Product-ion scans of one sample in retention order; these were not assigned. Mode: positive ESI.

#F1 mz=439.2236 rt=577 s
317.2114 [100] | 335.2197 [75] | 299.1974 [51] | 149.1312 [47] | 123.0791 [36] | 336.2208 [29] | 191.1453 [29] | 107.0835 [26] | 133.1009 [26] | 127.0749 [25]

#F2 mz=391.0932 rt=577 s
376.0764 [100] | 361.0555 [27] | 375.0656 [22] | 330.0748 [19] | 377.0817 [16] | 358.0609 [14] | 377.1402 [11] | 363.0627 [9] | 330.0230 [8] | 302.0668 [7]

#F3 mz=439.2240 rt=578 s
317.2092 [100] | 335.2200 [87] | 299.1988 [63] | 149.1314 [49] | 81.0692 [34] | 135.1161 [30] | 109.0996 [30] | 155.1035 [29] | 209.1604 [27] | 189.1210 [27]

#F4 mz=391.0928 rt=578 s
376.0793 [100] | 375.0678 [43] | 377.0719 [26] | 361.0544 [23] | 358.0686 [20] | 330.0702 [19] | 359.0729 [9] | 377.1263 [8] | 330.1127 [8] | 362.0492 [8]

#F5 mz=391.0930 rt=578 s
376.0773 [100] | 361.0530 [25] | 330.0723 [23] | 377.0771 [22] | 358.0659 [18] | 375.0730 [16] | 331.0708 [9] | 362.0542 [7] | 359.0892 [5] | 302.0791 [5]

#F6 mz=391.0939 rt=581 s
376.0766 [100] | 375.0749 [31] | 361.0523 [23] | 358.0672 [20] | 330.0721 [17] | 377.0797 [17] | 302.0719 [8] | 346.0644 [8] | 331.0780 [7] | 347.0684 [7]

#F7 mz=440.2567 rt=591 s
301.2144 [100] | 283.2048 [54] | 161.1313 [36] | 302.2193 [31] | 255.2141 [27] | 95.0849 [25] | 123.1150 [24] | 133.0996 [23] | 135.1176 [22] | 107.0845 [21]

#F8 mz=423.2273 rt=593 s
133.1016 [100] | 109.1009 [65] | 135.1171 [57] | 199.1461 [57] | 173.1301 [53] | 81.0702 [53] | 107.0855 [51] | 159.1165 [50] | 119.0878 [48] | 93.0691 [44]

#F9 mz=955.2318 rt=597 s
485.1051 [100] | 809.1920 [31] | 325.0920 [21] | 486.1214 [17] | 163.0360 [14] | 325.1473 [13] | 809.3290 [10] | 326.0971 [9] | 810.1909 [7] | 487.1720 [6]

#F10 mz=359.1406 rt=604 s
346.0655 [100] | 255.0625 [12] | 347.0681 [10] | 341.1307 [6] | 153.0159 [6] | 331.0504 [5] | 269.0881 [4] | 271.0901 [3] | 315.0428 [3] | 245.0452 [3]

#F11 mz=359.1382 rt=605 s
346.0663 [100] | 255.0639 [29] | 347.0721 [13] | 345.0542 [11] | 331.0422 [11] | 323.1197 [11] | 342.1451 [10] | 328.0603 [10] | 286.0359 [10] | 271.0931 [9]

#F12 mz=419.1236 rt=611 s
389.0940 [100] | 404.1003 [54] | 386.0971 [37] | 373.1007 [27] | 403.0891 [24] | 203.1365 [20] | 271.2018 [19] | 355.0677 [19] | 193.1278 [18] | 343.1266 [18]

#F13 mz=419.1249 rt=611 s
389.0922 [100] | 404.1093 [55] | 386.1008 [29] | 405.1133 [28] | 355.0829 [26] | 390.0831 [26] | 358.1096 [26] | 403.0935 [23] | 373.0953 [19] | 386.1932 [19]

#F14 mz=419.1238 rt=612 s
389.0887 [100] | 404.1134 [77] | 386.0914 [36] | 358.1051 [33] | 403.1050 [33] | 390.0947 [27] | 386.1652 [24] | 373.0765 [20] | 361.0852 [20] | 179.1299 [18]

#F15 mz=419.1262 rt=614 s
389.0810 [100] | 390.0820 [70] | 386.0980 [37] | 124.1050 [32] | 358.0984 [29] | 404.1168 [29] | 343.0814 [28] | 403.1043 [25] | 361.0856 [24] | 123.1504 [23]

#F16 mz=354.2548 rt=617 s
255.2099 [100] | 199.1458 [41] | 135.1160 [41] | 109.1014 [40] | 133.1007 [33] | 95.0861 [33] | 301.2205 [32] | 119.0847 [32] | 123.1191 [32] | 159.1143 [31]

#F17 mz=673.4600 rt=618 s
301.2131 [100] | 255.2094 [41] | 319.2268 [39] | 302.2216 [19] | 283.2057 [17] | 320.2294 [14] | 256.2141 [9] | 109.1030 [8] | 273.2139 [8] | 317.2053 [8]

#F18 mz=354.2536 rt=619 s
255.2103 [100] | 95.0852 [42] | 199.1474 [31] | 135.1161 [30] | 119.0836 [28] | 107.0834 [26] | 159.1152 [25] | 81.0684 [25] | 121.1007 [25] | 227.1791 [24]

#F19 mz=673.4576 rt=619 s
301.2158 [100] | 255.2103 [51] | 319.2236 [47] | 302.2174 [25] | 283.2058 [16] | 320.2370 [12] | 256.2151 [10] | 284.2037 [9] | 81.0695 [7] | 337.2432 [7]

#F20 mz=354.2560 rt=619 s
255.2099 [100] | 199.1472 [44] | 81.0700 [41] | 93.0695 [39] | 133.0995 [34] | 213.1609 [33] | 123.1158 [31] | 121.1003 [30] | 95.0831 [29] | 107.0851 [27]

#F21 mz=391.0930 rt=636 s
376.0778 [100] | 361.0531 [83] | 358.0617 [23] | 359.0687 [21] | 333.0605 [20] | 375.0797 [20] | 362.0576 [15] | 377.0901 [12] | 360.0568 [11] | 330.0737 [9]

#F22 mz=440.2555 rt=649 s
151.1109 [100] | 179.1069 [29] | 283.2013 [23] | 319.2265 [22] | 133.0986 [16] | 301.2115 [15] | 107.0859 [13] | 152.1167 [13] | 241.1922 [12] | 95.0837 [11]

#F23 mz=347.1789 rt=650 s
245.1149 [100] | 231.1027 [59] | 347.1820 [20] | 232.1034 [17] | 246.1134 [15] | 329.1653 [11] | 233.1078 [10] | 243.1042 [9] | 207.0989 [9] | 213.0902 [9]

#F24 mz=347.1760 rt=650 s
245.1144 [100] | 231.0981 [55] | 246.1214 [19] | 123.0778 [10] | 217.1225 [10] | 243.1101 [10] | 232.1019 [10] | 207.1004 [9] | 233.1138 [8] | 213.1508 [8]

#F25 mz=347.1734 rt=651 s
245.1164 [100] | 231.1021 [72] | 232.1053 [17] | 329.1709 [14] | 246.1233 [13] | 243.1128 [9] | 207.0967 [9] | 187.0756 [9] | 247.1260 [7] | 97.0610 [7]

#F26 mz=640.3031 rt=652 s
99.0433 [100] | 100.0454 [10] | 143.0723 [10] | 171.0610 [7] | 638.3932 [5] | 304.1470 [4]

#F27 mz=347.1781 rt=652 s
245.1183 [100] | 231.1016 [73] | 246.1186 [23] | 347.1771 [18] | 232.1017 [17] | 123.0813 [17] | 243.1031 [11] | 329.1625 [10] | 259.1290 [9] | 185.0880 [9]

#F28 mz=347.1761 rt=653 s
231.1010 [100] | 245.1172 [82] | 246.1274 [22] | 232.1041 [19] | 231.1728 [13] | 123.0798 [11] | 233.1178 [10] | 187.1046 [10] | 97.0622 [9] | 95.0858 [9]

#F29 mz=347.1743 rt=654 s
245.1171 [100] | 231.1042 [44] | 246.1201 [29] | 232.1043 [17] | 243.0955 [15] | 257.1075 [13] | 97.0642 [10] | 123.0813 [9] | 217.1137 [9] | 213.0955 [8]

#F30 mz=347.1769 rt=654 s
245.1168 [100] | 231.1030 [47] | 246.1190 [13] | 232.1105 [11] | 243.1004 [10] | 329.1760 [9] | 213.0880 [8] | 123.0788 [8] | 257.1104 [8] | 175.0728 [6]

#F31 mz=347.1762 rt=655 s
245.1159 [100] | 231.0990 [18] | 246.1197 [13] | 243.0988 [8] | 329.1783 [7] | 233.1226 [5] | 187.0758 [4] | 123.0829 [4] | 213.0916 [4] | 330.1684 [4]

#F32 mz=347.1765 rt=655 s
245.1180 [100] | 231.0977 [28] | 246.1243 [18] | 329.1697 [18] | 233.1195 [7] | 232.1064 [6] | 95.0822 [6] | 259.1305 [6] | 97.0633 [6] | 311.1555 [6]

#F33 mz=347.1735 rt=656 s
245.1159 [100] | 246.1151 [14] | 231.1024 [13] | 243.0970 [12] | 97.0634 [7] | 232.1029 [5] | 329.1713 [5] | 233.1162 [4] | 123.0795 [4] | 201.1149 [4]

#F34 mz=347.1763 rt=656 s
245.1173 [100] | 246.1186 [17] | 231.1001 [11] | 243.1002 [9] | 232.1101 [7] | 123.0762 [7] | 329.1694 [7] | 233.1149 [6] | 241.1223 [6] | 189.1215 [6]

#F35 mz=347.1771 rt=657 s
245.1175 [100] | 246.1190 [19] | 243.0993 [10] | 231.1014 [10] | 329.1750 [10] | 97.0650 [6] | 232.1052 [6] | 123.0802 [5] | 217.1256 [5] | 233.1171 [4]

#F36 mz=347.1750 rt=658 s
245.1163 [100] | 246.1208 [19] | 243.1016 [10] | 231.0997 [9] | 97.0658 [8] | 233.1152 [8] | 232.1068 [6] | 123.0817 [5] | 329.1779 [5] | 311.1642 [4]

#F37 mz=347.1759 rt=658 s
245.1171 [100] | 246.1177 [24] | 231.1015 [13] | 329.1792 [8] | 243.1005 [8] | 232.1110 [7] | 97.0634 [6] | 233.1143 [6] | 123.0796 [5] | 207.1019 [4]

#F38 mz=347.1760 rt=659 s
245.1163 [100] | 246.1183 [20] | 231.0996 [10] | 329.1720 [8] | 243.1036 [8] | 97.0660 [8] | 233.1168 [7] | 232.1082 [4] | 95.0824 [4] | 244.1050 [4]

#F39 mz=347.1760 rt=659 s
245.1160 [100] | 246.1214 [15] | 243.1021 [9] | 231.1010 [8] | 97.0639 [7] | 329.1728 [7] | 232.1047 [6] | 233.1200 [4] | 330.1755 [4] | 123.0792 [4]

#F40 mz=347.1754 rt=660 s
245.1166 [100] | 246.1189 [18] | 329.1708 [10] | 231.1005 [9] | 97.0641 [8] | 233.1152 [8] | 243.1030 [8] | 232.1078 [5] | 123.0802 [4] | 311.1607 [4]

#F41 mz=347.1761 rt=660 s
245.1158 [100] | 246.1182 [19] | 347.1807 [16] | 231.1024 [9] | 329.1697 [8] | 243.0999 [8] | 233.1140 [7] | 97.0643 [7] | 232.1092 [4] | 123.0795 [3]

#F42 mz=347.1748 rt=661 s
245.1165 [100] | 246.1190 [16] | 231.0984 [11] | 329.1737 [9] | 243.1000 [7] | 232.1091 [6] | 233.1176 [6] | 123.0791 [5] | 97.0665 [4] | 330.1809 [3]

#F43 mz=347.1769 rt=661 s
245.1160 [100] | 246.1198 [17] | 329.1754 [10] | 231.1025 [9] | 243.0982 [8] | 97.0633 [6] | 233.1149 [5] | 232.1047 [4] | 123.0806 [4] | 95.0863 [3]

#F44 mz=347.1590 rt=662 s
245.1166 [100] | 246.1207 [15] | 231.1014 [10] | 329.1733 [9] | 97.0639 [7] | 233.1165 [6] | 243.1037 [6] | 232.1088 [5] | 123.0793 [4] | 257.1158 [3]

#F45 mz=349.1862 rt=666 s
245.1167 [100] | 246.1183 [38] | 231.0977 [18] | 347.1906 [13] | 243.0936 [12] | 233.1181 [11] | 232.1093 [11] | 123.0761 [9] | 244.1072 [8] | 217.1175 [7]

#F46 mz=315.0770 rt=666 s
300.0601 [100] | 95.0841 [13] | 153.0334 [13] | 167.9967 [12] | 240.1732 [11] | 301.0670 [11] | 286.0852 [10]

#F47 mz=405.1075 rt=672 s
405.1135 [100] | 390.0896 [26] | 375.0828 [10] | 376.0975 [9] | 344.0872 [8] | 372.0800 [8] | 391.1037 [6] | 347.0885 [6] | 359.0651 [5] | 390.2902 [5]

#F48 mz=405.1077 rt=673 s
390.0959 [100] | 344.0832 [47] | 375.0722 [47] | 372.0869 [35] | 391.0918 [19] | 359.0723 [18] | 389.0942 [11] | 361.0842 [11] | 373.0874 [10] | 360.0802 [10]

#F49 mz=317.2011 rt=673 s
315.0849 [100] | 301.0658 [36] | 300.0659 [35] | 93.0690 [34] | 145.1000 [20] | 135.1261 [18] | 131.0832 [16] | 107.0839 [14] | 133.1002 [14] | 105.0712 [13]

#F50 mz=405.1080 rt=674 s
390.0912 [100] | 375.0702 [42] | 344.0844 [36] | 372.0784 [26] | 391.0961 [23] | 389.0796 [14] | 359.0763 [14] | 329.0650 [9] | 345.0887 [9] | 376.0765 [9]

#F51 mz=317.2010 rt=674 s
315.0862 [100] | 145.0977 [54] | 93.0697 [52] | 107.0858 [48] | 91.0529 [47] | 300.0618 [47] | 133.1004 [43] | 121.1005 [42] | 95.0853 [40] | 109.0991 [36]

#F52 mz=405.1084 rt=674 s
390.0914 [100] | 375.0697 [40] | 344.0882 [33] | 372.0815 [31] | 391.0956 [22] | 359.0742 [16] | 389.0842 [11] | 345.0940 [11] | 376.0703 [9] | 329.0628 [9]

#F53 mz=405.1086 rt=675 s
390.0919 [100] | 375.0691 [49] | 344.0875 [37] | 372.0805 [32] | 391.0964 [21] | 359.0734 [16] | 389.0855 [11] | 345.0872 [10] | 376.0748 [9] | 373.0848 [8]

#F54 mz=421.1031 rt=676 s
403.0986 [100] | 389.0848 [26] | 404.1072 [23] | 375.1055 [14] | 343.0775 [13] | 371.0702 [11] | 345.0960 [10] | 195.0634 [9] | 344.0789 [6] | 360.0799 [6]

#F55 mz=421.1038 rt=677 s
403.1003 [100] | 389.0878 [34] | 375.1030 [28] | 404.1039 [25] | 343.0800 [17] | 340.0521 [11] | 371.0674 [10] | 345.0876 [8] | 195.0655 [8] | 344.0763 [7]

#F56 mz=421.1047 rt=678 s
403.1008 [100] | 389.0897 [26] | 421.1076 [23] | 404.1083 [22] | 375.1068 [22] | 343.0866 [19] | 195.0644 [15] | 360.0787 [12] | 371.0713 [11] | 388.0858 [9]

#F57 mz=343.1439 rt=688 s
245.0781 [100] | 255.0991 [72] | 257.0787 [37] | 273.1129 [22] | 83.0110 [21] | 246.0842 [14] | 231.0656 [14] | 71.0481 [13] | 256.1066 [10] | 99.0788 [8]

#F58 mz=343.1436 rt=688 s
245.0811 [100] | 255.0983 [94] | 257.0775 [54] | 273.1113 [37] | 231.0638 [24] | 258.0824 [19] | 237.0854 [17] | 71.0481 [15] | 256.1032 [14] | 244.0729 [12]

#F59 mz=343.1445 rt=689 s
245.0785 [100] | 255.1011 [66] | 257.0789 [42] | 273.1101 [31] | 246.0841 [21] | 71.0492 [16] | 256.1001 [15] | 231.0737 [13] | 83.0122 [11] | 274.1134 [9]

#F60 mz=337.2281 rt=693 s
95.0864 [100] | 107.0851 [99] | 81.0694 [90] | 119.0831 [86] | 145.0994 [78] | 123.1154 [73] | 109.1013 [71] | 105.0698 [71] | 93.0682 [69] | 121.1020 [63]

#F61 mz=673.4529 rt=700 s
337.2356 [100] | 319.2238 [24] | 338.2415 [23] | 301.2178 [17] | 320.2273 [8] | 339.2372 [7] | 255.2077 [5] | 302.2195 [4] | 283.1985 [3] | 244.2063 [3]

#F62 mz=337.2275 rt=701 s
95.0845 [100] | 123.1166 [81] | 109.1009 [80] | 81.0690 [79] | 147.1155 [65] | 133.1013 [63] | 121.1008 [60] | 107.0857 [57] | 199.1449 [56] | 119.0853 [55]

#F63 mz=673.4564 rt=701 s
337.2356 [100] | 319.2264 [24] | 338.2398 [21] | 301.2149 [11] | 320.2291 [5] | 273.2198 [3] | 302.2194 [3] | 283.2000 [2] | 339.2444 [2] | 255.2083 [2]

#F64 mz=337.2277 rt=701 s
95.0852 [100] | 123.1155 [86] | 107.0852 [79] | 81.0694 [77] | 121.1002 [74] | 109.1003 [71] | 147.1150 [63] | 133.1009 [62] | 119.0840 [59] | 145.0996 [54]

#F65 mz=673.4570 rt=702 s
337.2361 [100] | 319.2252 [23] | 338.2387 [23] | 301.2149 [11] | 320.2305 [6] | 339.2417 [3] | 273.2206 [3] | 302.2192 [3]

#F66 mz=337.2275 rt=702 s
95.0849 [100] | 107.0851 [87] | 123.1165 [84] | 81.0694 [83] | 109.1009 [80] | 93.0694 [73] | 121.1004 [69] | 133.1007 [65] | 105.0692 [64] | 147.1156 [61]

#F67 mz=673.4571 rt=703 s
337.2359 [100] | 338.2391 [24] | 319.2254 [24] | 301.2149 [11] | 320.2282 [5] | 339.2412 [2] | 273.2188 [2]

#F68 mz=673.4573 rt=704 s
337.2356 [100] | 319.2250 [24] | 338.2390 [23] | 301.2152 [10] | 320.2300 [5] | 273.2184 [2] | 339.2425 [2]

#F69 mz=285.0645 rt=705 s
270.0587 [100] | 242.0518 [94] | 271.0640 [43] | 107.0849 [39] | 133.0937 [33] | 85.0637 [32] | 147.1161 [30] | 153.0080 [30] | 266.1736 [27] | 133.1452 [25]

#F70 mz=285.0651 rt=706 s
270.0507 [100] | 242.0604 [31] | 266.2071 [27] | 105.0651 [26] | 243.0676 [23] | 93.0753 [22] | 271.0488 [22] | 119.0932 [20] | 173.1650 [19] | 224.1111 [19]

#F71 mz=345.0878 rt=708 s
330.0724 [100] | 284.0680 [72] | 312.0645 [56] | 331.0755 [33] | 256.0736 [27] | 231.0977 [25] | 343.0919 [18] | 285.0656 [17] | 231.1465 [9] | 245.1100 [9]

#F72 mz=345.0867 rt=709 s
330.0728 [100] | 312.0606 [79] | 284.0655 [76] | 331.0733 [24] | 256.0709 [23] | 231.0996 [21] | 285.0692 [13] | 313.0643 [12] | 329.0652 [8] | 135.0392 [7]

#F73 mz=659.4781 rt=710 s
305.2475 [100] | 323.2561 [58] | 337.2347 [28] | 306.2431 [24] | 287.2368 [22] | 269.2324 [12] | 324.2675 [9] | 301.2058 [7] | 338.2371 [7] | 307.2535 [6]

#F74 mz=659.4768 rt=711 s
305.2460 [100] | 323.2545 [63] | 337.2370 [32] | 306.2490 [28] | 287.2401 [25] | 269.2218 [20] | 324.2646 [14] | 149.1257 [9] | 288.2361 [8] | 135.1131 [7]

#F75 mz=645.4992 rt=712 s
305.2465 [100] | 323.2588 [45] | 306.2551 [18] | 287.2414 [16] | 324.2578 [13] | 81.0673 [10] | 269.2243 [9] | 173.1328 [7] | 123.1173 [6] | 231.1807 [5]

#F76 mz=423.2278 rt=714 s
123.1156 [100] | 301.2159 [98] | 107.0848 [97] | 95.0847 [93] | 105.0688 [92] | 283.2056 [90] | 133.0987 [90] | 159.1152 [76] | 145.1011 [73] | 93.0691 [73]

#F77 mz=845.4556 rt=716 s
301.2143 [100] | 405.2242 [68] | 283.2050 [25] | 423.2329 [24] | 302.2202 [21] | 406.2268 [17] | 255.2061 [9] | 265.1935 [7] | 424.2402 [7] | 284.2112 [6]

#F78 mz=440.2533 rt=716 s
283.2044 [100] | 301.2136 [73] | 133.0988 [48] | 265.1932 [42] | 255.2070 [41] | 107.0855 [37] | 131.0864 [32] | 95.0853 [31] | 109.1006 [30] | 145.1015 [30]

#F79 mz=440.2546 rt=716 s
301.2139 [100] | 283.2044 [98] | 121.1017 [52] | 107.0834 [48] | 255.2074 [46] | 265.1938 [44] | 159.1143 [44] | 133.0997 [43] | 119.0853 [41] | 105.0670 [34]

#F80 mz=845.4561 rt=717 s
301.2163 [100] | 405.2234 [78] | 283.2061 [29] | 423.2406 [21] | 406.2291 [20] | 302.2164 [19] | 424.2499 [8] | 319.2249 [7] | 255.2087 [6] | 284.2536 [6]

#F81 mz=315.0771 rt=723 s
300.0627 [100] | 301.0601 [31] | 229.1231 [10] | 168.0042 [5] | 69.0333 [5] | 165.0269 [4] | 302.0989 [4] | 243.1373 [4] | 137.0697 [4] | 135.0480 [3]

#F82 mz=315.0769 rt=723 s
300.0619 [100] | 301.0619 [19] | 229.1196 [6] | 168.0072 [4] | 211.0980 [3] | 135.0471 [3] | 237.1553 [3] | 185.1520 [2] | 244.1040 [2] | 109.1039 [2]

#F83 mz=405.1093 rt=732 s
390.0928 [100] | 375.0750 [58] | 372.0768 [48] | 359.0724 [42] | 376.0740 [26] | 344.0816 [25] | 391.0930 [24] | 389.0819 [22] | 347.0826 [21] | 373.0853 [19]

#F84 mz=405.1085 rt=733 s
375.0688 [100] | 390.0923 [83] | 372.0854 [42] | 347.0730 [34] | 376.0741 [26] | 389.0909 [22] | 391.0943 [21] | 344.0858 [15] | 359.0759 [14] | 357.0571 [12]

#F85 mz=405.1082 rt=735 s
375.0690 [100] | 390.0919 [96] | 372.0816 [47] | 347.0738 [34] | 359.0733 [22] | 391.0939 [21] | 389.0833 [21] | 376.0722 [20] | 344.0889 [14] | 373.0844 [11]

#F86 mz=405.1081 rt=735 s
375.0700 [100] | 390.0923 [94] | 372.0817 [47] | 347.0748 [32] | 389.0826 [20] | 376.0737 [18] | 391.0957 [18] | 359.0734 [17] | 344.0877 [14] | 373.0837 [11]

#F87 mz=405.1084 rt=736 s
375.0693 [100] | 390.0921 [88] | 372.0822 [42] | 347.0751 [31] | 391.0940 [19] | 359.0756 [19] | 389.0857 [18] | 376.0726 [17] | 344.0877 [11] | 357.0561 [10]

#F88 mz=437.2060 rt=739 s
315.1909 [100] | 297.1813 [41] | 269.1855 [31] | 316.1923 [31] | 107.0890 [24] | 333.2014 [23] | 317.2049 [17] | 81.0693 [17] | 135.1162 [17] | 147.1157 [16]

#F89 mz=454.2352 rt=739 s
315.1936 [100] | 333.2017 [39] | 297.1843 [37] | 316.1940 [21] | 334.2042 [14] | 269.1871 [14] | 298.1846 [10] | 233.1209 [9] | 251.2044 [9] | 147.1138 [8]

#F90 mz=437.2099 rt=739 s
315.1948 [100] | 297.1852 [49] | 333.2037 [24] | 316.2017 [21] | 269.1904 [19] | 317.2003 [19] | 109.0998 [17] | 187.1436 [17] | 135.1152 [17] | 241.1233 [17]

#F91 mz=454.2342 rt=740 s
315.1946 [100] | 333.2023 [59] | 297.1840 [39] | 316.2006 [20] | 269.1846 [15] | 334.2173 [13] | 298.1940 [9] | 287.1952 [8] | 251.1821 [8] | 241.1186 [7]

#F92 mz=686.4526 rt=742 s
335.2184 [100] | 336.2242 [23] | 352.2510 [19] | 353.2463 [8] | 317.2073 [8] | 337.2262 [4] | 335.4015 [4] | 299.1844 [3] | 175.1409 [2]

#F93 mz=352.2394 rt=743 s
317.2107 [100] | 299.1979 [99] | 287.2025 [43] | 109.0989 [43] | 133.0986 [43] | 253.1889 [34] | 271.2045 [33] | 147.1198 [31] | 145.1004 [30] | 121.1004 [27]

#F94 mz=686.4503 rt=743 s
335.2205 [100] | 352.2440 [23] | 336.2259 [21] | 353.2451 [6] | 317.2106 [5] | 337.2309 [3] | 353.3347 [2]

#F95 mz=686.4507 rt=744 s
335.2207 [100] | 336.2226 [26] | 352.2463 [20] | 337.2226 [4] | 353.2436 [4] | 317.2032 [4] | 299.1949 [2] | 353.3020 [2]

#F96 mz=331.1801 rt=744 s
245.1142 [100] | 231.1027 [28] | 229.1154 [21] | 107.0870 [18] | 217.1212 [18] | 246.1273 [13] | 81.0685 [12] | 67.0540 [12] | 243.1440 [11] | 205.0798 [10]

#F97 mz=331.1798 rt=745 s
245.1184 [100] | 246.1184 [36] | 107.0862 [19] | 231.1001 [19] | 227.1026 [14] | 187.0659 [12] | 243.1355 [12] | 207.0998 [12] | 233.1079 [10] | 199.1037 [9]

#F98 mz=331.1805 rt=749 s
245.1166 [100] | 246.1177 [20] | 331.1850 [14] | 243.1315 [9] | 231.1014 [7] | 217.1217 [6] | 313.1754 [6] | 113.0949 [6] | 227.1032 [5] | 189.0898 [5]

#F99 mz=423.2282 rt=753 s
301.2126 [100] | 255.2088 [60] | 123.1155 [53] | 107.0858 [41] | 121.1021 [41] | 133.0992 [36] | 149.0969 [33] | 173.1345 [33] | 185.1271 [32] | 159.1169 [30]

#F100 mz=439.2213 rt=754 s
301.2130 [100] | 255.2060 [27] | 133.0992 [27] | 283.2033 [23] | 121.1025 [22] | 123.1174 [20] | 149.0911 [18] | 273.2154 [18] | 159.1131 [17] | 265.1926 [15]

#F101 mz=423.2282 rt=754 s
301.2151 [100] | 255.2100 [62] | 123.1157 [58] | 95.0848 [50] | 81.0689 [41] | 283.2037 [37] | 107.0851 [31] | 185.1310 [30] | 173.1316 [30] | 109.1014 [30]

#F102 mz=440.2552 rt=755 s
301.2152 [100] | 255.2098 [35] | 283.2011 [25] | 302.2158 [24] | 95.0871 [18] | 107.0844 [16] | 81.0678 [16] | 123.1152 [16] | 109.1000 [15] | 145.1024 [15]

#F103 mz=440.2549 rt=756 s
301.2154 [100] | 255.2102 [29] | 302.2196 [20] | 283.2050 [20] | 173.1310 [18] | 123.1149 [17] | 107.0833 [17] | 145.1009 [16] | 95.0844 [15] | 273.2202 [14]

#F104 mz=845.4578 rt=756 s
423.2350 [100] | 405.2242 [30] | 424.2384 [24] | 301.2169 [21] | 406.2217 [8] | 302.2225 [5] | 406.2802 [3] | 319.2411 [3] | 283.2054 [3] | 425.2684 [3]

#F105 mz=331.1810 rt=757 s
245.1161 [100] | 246.1196 [15] | 217.1241 [8] | 243.0965 [7] | 113.0949 [7] | 189.0916 [6] | 215.1070 [6] | 227.1042 [6] | 313.1745 [5] | 199.1119 [5]

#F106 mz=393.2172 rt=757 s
253.1929 [100] | 289.2150 [97] | 271.2055 [80] | 123.1174 [48] | 135.1143 [40] | 147.1160 [31] | 159.1165 [31] | 95.0857 [29] | 173.1302 [29] | 211.1453 [28]

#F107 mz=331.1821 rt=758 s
245.1153 [100] | 246.1198 [17] | 331.1859 [11] | 217.1213 [8] | 215.1037 [7] | 113.0949 [6] | 227.1055 [6] | 233.1165 [6] | 161.0954 [5] | 189.0888 [4]

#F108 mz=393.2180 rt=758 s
289.2144 [100] | 271.2060 [98] | 253.1942 [88] | 123.1156 [87] | 135.1134 [50] | 95.0847 [49] | 183.1141 [42] | 213.1589 [37] | 290.2191 [33] | 145.1003 [33]

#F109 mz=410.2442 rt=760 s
289.2167 [100] | 253.1929 [76] | 271.2046 [52] | 123.1164 [50] | 95.0854 [32] | 161.1289 [24] | 109.1002 [22] | 145.1025 [22] | 290.2240 [21] | 213.1602 [20]

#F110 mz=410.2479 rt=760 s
289.2155 [100] | 271.2009 [85] | 253.1921 [78] | 123.1156 [68] | 95.0860 [44] | 183.1171 [37] | 81.0687 [33] | 119.0830 [28] | 111.0806 [28] | 107.0863 [27]

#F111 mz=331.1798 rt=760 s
245.1163 [100] | 246.1201 [18] | 217.1215 [8] | 227.1020 [6] | 233.1140 [6] | 113.0955 [5] | 161.0960 [5] | 313.1792 [5] | 71.0480 [4] | 189.0910 [4]

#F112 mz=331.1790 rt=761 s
245.1156 [100] | 246.1221 [12] | 217.1226 [9] | 71.0471 [5] | 233.1138 [5] | 113.0972 [5] | 313.1755 [4] | 243.1329 [4] | 161.0949 [4] | 189.0906 [4]

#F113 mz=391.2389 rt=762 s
289.2125 [100] | 123.1155 [93] | 95.0859 [61] | 271.2024 [54] | 253.1961 [48] | 135.1141 [45] | 121.0999 [44] | 107.0840 [39] | 131.0863 [37] | 213.1612 [36]

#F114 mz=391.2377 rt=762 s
269.2274 [100] | 107.0859 [58] | 145.0993 [53] | 135.1159 [52] | 81.0689 [52] | 133.1010 [49] | 123.1146 [49] | 121.1006 [48] | 95.0851 [47] | 147.1164 [46]

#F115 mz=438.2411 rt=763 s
317.2097 [100] | 299.1978 [94] | 287.2005 [73] | 335.2170 [56] | 403.2058 [27] | 253.1948 [24] | 300.1975 [21] | 318.2106 [20] | 271.2016 [17] | 95.0846 [16]

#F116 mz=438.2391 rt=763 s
317.2087 [100] | 299.1995 [82] | 335.2196 [50] | 287.2007 [47] | 300.2037 [28] | 318.2149 [18] | 133.0985 [18] | 271.2030 [16] | 288.2090 [15] | 253.1965 [14]

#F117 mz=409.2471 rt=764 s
95.0845 [100] | 121.1009 [57] | 107.0845 [56] | 269.2269 [55] | 135.1157 [53] | 133.0981 [51] | 109.1010 [50] | 213.1644 [47] | 81.0693 [45] | 123.1144 [43]

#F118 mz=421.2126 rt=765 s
317.2081 [100] | 299.1997 [97] | 95.0844 [48] | 81.0679 [45] | 287.1991 [42] | 133.1004 [34] | 335.2200 [34] | 121.1019 [31] | 93.0694 [26] | 107.0845 [25]

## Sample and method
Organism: Eremophila platycalyx
Acquired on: micrOTOF-Q II
Preparation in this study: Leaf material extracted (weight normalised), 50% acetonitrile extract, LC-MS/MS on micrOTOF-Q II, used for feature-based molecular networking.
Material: leaf extract
Setting: eremean
Phylogenetic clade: h11
Data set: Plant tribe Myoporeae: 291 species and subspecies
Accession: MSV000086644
